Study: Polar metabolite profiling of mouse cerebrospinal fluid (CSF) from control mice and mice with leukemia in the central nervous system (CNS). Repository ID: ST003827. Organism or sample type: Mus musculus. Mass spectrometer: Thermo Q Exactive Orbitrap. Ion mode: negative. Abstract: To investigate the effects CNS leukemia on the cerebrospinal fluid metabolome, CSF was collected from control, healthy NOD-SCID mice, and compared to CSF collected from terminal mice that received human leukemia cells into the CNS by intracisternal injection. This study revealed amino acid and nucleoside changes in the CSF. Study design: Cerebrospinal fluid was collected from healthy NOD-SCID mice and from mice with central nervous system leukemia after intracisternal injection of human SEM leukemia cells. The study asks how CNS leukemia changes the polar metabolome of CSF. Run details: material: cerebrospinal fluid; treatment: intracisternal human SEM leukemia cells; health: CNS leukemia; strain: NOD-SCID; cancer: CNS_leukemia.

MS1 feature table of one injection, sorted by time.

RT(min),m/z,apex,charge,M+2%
12.10,426.938,6.0e5,-,-
12.10,534.943,4.4e5,-,-
12.10,276.988,4.3e5,-,-
12.10,400.950,4.0e5,-,-
12.12,216.910,2.0e6,-,-
12.12,154.003,6.6e5,-,-
12.12,174.077,6.4e5,-,-
12.12,72.993,5.6e5,-,-
12.12,163.052,4.9e5,-,-
12.15,98.956,3.6e6,-,-
12.15,196.924,3.2e6,-,-
12.15,285.988,1.1e6,-,-
12.15,142.015,1.0e6,-,-
12.15,176.917,6.6e5,-,-
12.15,277.040,6.0e5,-,-
12.15,196.932,6.0e5,-,-
12.15,320.063,5.9e5,-,-
12.15,195.927,5.8e5,-,-
12.15,97.960,4.5e5,-,-
12.17,314.865,6.0e5,1,39
12.18,254.982,3.0e6,1,-
12.18,118.942,1.0e6,-,-
12.18,191.010,9.7e5,-,-
12.18,153.991,6.9e5,-,-
12.18,183.030,4.1e5,-,-
12.20,391.033,2.1e6,1,-
12.20,288.987,1.7e6,-,-
12.20,212.989,1.5e6,-,-
12.20,186.005,1.4e6,-,-
12.20,197.977,1.1e6,-,-
12.20,174.041,8.3e5,-,-
12.20,362.042,7.9e5,-,-
12.20,126.988,4.3e5,-,-
12.20,437.039,4.1e5,-,-
12.20,274.057,4.0e5,-,-
12.22,388.033,1.1e6,1,56
12.23,407.028,4.3e6,1,-
12.23,363.038,2.6e6,1,-
12.23,409.044,2.3e6,-,-
12.23,294.994,1.9e6,-,-
12.23,271.010,1.1e6,-,-
12.23,406.032,9.8e5,-,-
12.23,154.003,7.9e5,-,-
12.23,203.020,7.7e5,-,-
12.23,73.030,5.4e5,-,-
12.23,408.048,5.1e5,-,-
12.23,318.998,5.1e5,-,-
12.23,320.007,4.6e5,-,-
12.25,221.030,3.5e6,1,-
12.26,85.030,3.3e6,-,-
12.26,318.047,1.4e6,1,-
12.26,191.011,9.1e5,-,-
12.26,231.000,7.3e5,-,-
12.26,335.026,6.6e5,1,-
12.26,421.043,4.8e5,-,-
12.26,319.993,4.1e5,-,-
12.26,387.038,4.1e5,-,-
12.26,191.031,4.0e5,-,-
12.28,422.039,1.3e6,1,-
12.28,440.050,5.0e5,1,-
12.28,197.996,1.1e6,-,-
12.28,197.994,1.1e6,-,-
12.28,438.034,9.0e5,1,-
12.28,380.084,8.8e5,1,-
12.28,367.053,6.6e5,-,-
12.28,197.999,4.7e5,-,-
12.31,231.015,3.1e6,-,-
12.31,293.997,4.8e5,-,-
12.33,316.032,4.0e5,-,-
12.34,331.031,1.7e6,-,-
12.34,244.046,1.5e6,-,-
12.34,449.058,1.3e6,1,-
12.34,205.036,9.3e5,-,-
12.34,380.053,7.6e5,-,-
12.34,366.069,7.4e5,1,-
12.34,153.991,7.1e5,-,-
12.34,404.029,5.4e5,-,-
12.34,235.046,4.9e5,-,-
12.34,315.000,4.0e5,-,-
12.36,431.048,4.9e5,1,-
12.36,119.035,4.4e5,-,-
12.36,161.036,4.0e5,-,-
12.39,101.024,3.5e6,-,-
12.39,98.967,2.1e6,-,-
12.39,310.989,1.7e6,1,-
12.39,153.991,9.0e5,-,-
12.39,142.051,5.3e5,-,-
12.39,164.028,5.0e5,-,-
12.39,160.062,4.3e5,-,-
12.42,215.020,2.0e6,-,-
12.42,104.035,5.0e5,-,-
12.42,90.971,4.8e5,-,-
12.42,130.051,4.6e5,-,-
12.44,309.992,4.5e5,-,-
12.45,362.074,3.5e6,1,3
12.45,249.025,2.3e6,-,-
12.45,197.978,1.2e6,-,-
12.45,270.011,9.3e5,-,-
12.45,372.972,6.0e5,-,-
12.45,315.036,5.8e5,-,-
